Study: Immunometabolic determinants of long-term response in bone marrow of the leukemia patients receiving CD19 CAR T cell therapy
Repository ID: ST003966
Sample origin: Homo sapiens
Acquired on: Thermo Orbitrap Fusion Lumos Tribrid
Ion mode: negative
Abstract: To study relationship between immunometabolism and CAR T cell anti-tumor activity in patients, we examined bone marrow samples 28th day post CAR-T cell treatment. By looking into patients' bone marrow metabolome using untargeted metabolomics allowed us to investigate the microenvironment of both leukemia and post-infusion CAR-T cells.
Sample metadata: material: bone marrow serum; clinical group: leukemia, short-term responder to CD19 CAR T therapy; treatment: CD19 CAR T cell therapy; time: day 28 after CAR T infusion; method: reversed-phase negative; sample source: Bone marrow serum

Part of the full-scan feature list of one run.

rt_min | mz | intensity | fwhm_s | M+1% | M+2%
8.14 | 159.1027 | 2.4e5 | 7 | - | -
8.14 | 417.2133 | 2.1e5 | 6 | - | -
8.16 | 227.1289 | 2.6e5 | 12 | - | -
8.16 | 587.2840 | 2.6e5 | 2 | - | -
8.16 | 345.0377 | 2.0e5 | 60 | - | -
8.17 | 579.2812 | 8.2e5 | 2 | - | -
8.17 | 610.3602 | 6.8e5 | 2 | - | -
8.17 | 273.1707 | 2.0e5 | 6 | - | -
8.18 | 681.3473 | 3.4e5 | 2 | - | -
8.18 | 583.2946 | 1.9e5 | 3 | - | -
8.19 | 377.0525 | 1.2e6 | 5 | 19 | -
8.19 | 247.0197 | 1.9e5 | 45 | - | -
8.20 | 205.0093 | 5.6e5 | 26 | - | -
8.20 | 323.0727 | 3.2e5 | 2 | - | -
8.20 | 251.0145 | 1.7e5 | 55 | - | -
8.21 | 225.1497 | 6.6e5 | 3 | - | -
8.21 | 331.1763 | 5.5e5 | 3 | - | -
8.21 | 164.9969 | 3.5e5 | 56 | - | -
8.21 | 352.0573 | 2.8e5 | 7 | - | -
8.21 | 350.0417 | 2.6e5 | 7 | - | -
8.22 | 544.2587 | 7.6e5 | 5 | 36 | -
8.22 | 446.2915 | 5.7e5 | 2 | - | -
8.22 | 451.1412 | 2.9e5 | 4 | - | -
8.24 | 646.3215 | 4.5e5 | 2 | - | -
8.24 | 610.3605 | 4.3e5 | 2 | - | -
8.24 | 465.2496 | 2.6e5 | 2 | - | -
8.24 | 201.0227 | 1.7e5 | 3 | - | -
8.25 | 467.2652 | 3.8e5 | 4 | - | -
8.26 | 329.2335 | 4.7e5 | 4 | - | -
8.26 | 497.2757 | 3.8e5 | 3 | - | -
8.26 | 241.1446 | 2.2e5 | 7 | - | -
8.26 | 269.0417 | 1.7e5 | 34 | - | -
8.27 | 627.3755 | 9.5e5 | 3 | - | -
8.28 | 209.0036 | 4.9e5 | 52 | - | -
8.28 | 786.3922 | 4.4e5 | 2 | - | -
8.28 | 289.1212 | 3.0e5 | 58 | - | -
8.28 | 431.2290 | 2.9e5 | 3 | - | -
8.28 | 145.0082 | 2.1e5 | 5 | - | -
8.29 | 289.0106 | 6.3e5 | 88 | - | -
8.29 | 244.9854 | 6.1e5 | 31 | - | -
8.29 | 190.9937 | 3.4e5 | 14 | - | -
8.29 | 283.0198 | 3.3e5 | 71 | - | -
8.29 | 195.0072 | 1.9e5 | 20 | - | -
8.29 | 191.0132 | 1.8e5 | 48 | - | -
8.30 | 274.9952 | 7.1e5 | 74 | - | -
8.30 | 579.2789 | 5.9e5 | 3 | - | -
8.30 | 453.2863 | 2.4e5 | 3 | - | -
8.30 | 294.9831 | 1.8e5 | 9 | - | -
8.30 | 373.0323 | 1.8e5 | 20 | - | -
8.31 | 180.9895 | 7.5e5 | 30 | - | -
8.31 | 564.2268 | 7.1e5 | 2 | - | -
8.31 | 225.0597 | 1.8e5 | 21 | - | -
8.32 | 513.2706 | 4.1e5 | 4 | - | -
8.33 | 223.0001 | 1.1e6 | 24 | - | -
8.33 | 407.2806 | 5.0e5 | 4 | - | -
8.33 | 443.2114 | 4.5e5 | 5 | - | -
8.33 | 185.0031 | 3.3e5 | 27 | - | -
8.33 | 523.3156 | 7.4e5 | 4 | 26 | -
8.33 | 385.1690 | 7.0e5 | 4 | 26 | -
8.33 | 250.9948 | 6.5e5 | 60 | - | -
8.33 | 116.9957 | 4.2e5 | 66 | - | -
8.33 | 354.9835 | 1.7e5 | 21 | - | -
8.34 | 327.0988 | 7.2e5 | 2 | - | -
8.34 | 174.9988 | 5.3e5 | 5 | - | -
8.34 | 497.2759 | 4.8e5 | 2 | - | -
8.34 | 431.2111 | 3.0e5 | 4 | - | -
8.34 | 413.2008 | 2.9e5 | 5 | - | -
8.35 | 288.6196 | 9.7e5 | 83 | - | -
8.35 | 243.0332 | 4.0e5 | 4 | - | -
8.35 | 253.0102 | 4.0e5 | 70 | - | -
8.36 | 195.1026 | 7.7e5 | 2 | - | -
8.36 | 553.0332 | 1.7e5 | 23 | - | -
8.37 | 287.0324 | 4.5e5 | 34 | - | -
8.37 | 266.9895 | 4.2e5 | 36 | - | -
8.38 | 192.9894 | 1.1e6 | 50 | - | -
8.38 | 463.9864 | 9.8e5 | 8 | - | -
8.38 | 528.2636 | 6.6e5 | 7 | 34 | -
8.38 | 409.0507 | 2.0e5 | 29 | - | -
8.38 | 267.0260 | 1.9e5 | 39 | - | -
8.39 | 624.3397 | 4.6e5 | 3 | - | -
8.39 | 695.3632 | 3.4e5 | 5 | 41 | -
8.40 | 539.2502 | 1.1e6 | 2 | - | -
8.40 | 241.1446 | 7.1e5 | 2 | - | -
8.40 | 417.2134 | 6.3e5 | 3 | - | -
8.40 | 303.0269 | 3.4e5 | 63 | - | -
8.40 | 233.0041 | 3.3e5 | 74 | - | -
8.40 | 198.9824 | 2.9e5 | 20 | - | -
8.40 | 274.9761 | 1.9e5 | 2 | - | -
8.40 | 377.0439 | 1.9e5 | 25 | - | -
8.40 | 571.0233 | 1.7e5 | 28 | - | -
8.41 | 238.9948 | 1.1e6 | 12 | - | -
8.41 | 405.2650 | 5.3e5 | 2 | - | -
8.42 | 218.9884 | 1.1e6 | 11 | - | -
8.42 | 260.9973 | 7.4e5 | 9 | - | -
8.42 | 387.1847 | 2.6e5 | 4 | - | -
8.42 | 179.0126 | 2.3e5 | 37 | - | -
8.43 | 609.3141 | 8.8e5 | 2 | - | -
8.43 | 251.1282 | 2.7e5 | 5 | - | -
8.44 | 514.3023 | 5.2e5 | 2 | - | -
8.44 | 130.9925 | 4.5e5 | 12 | - | -
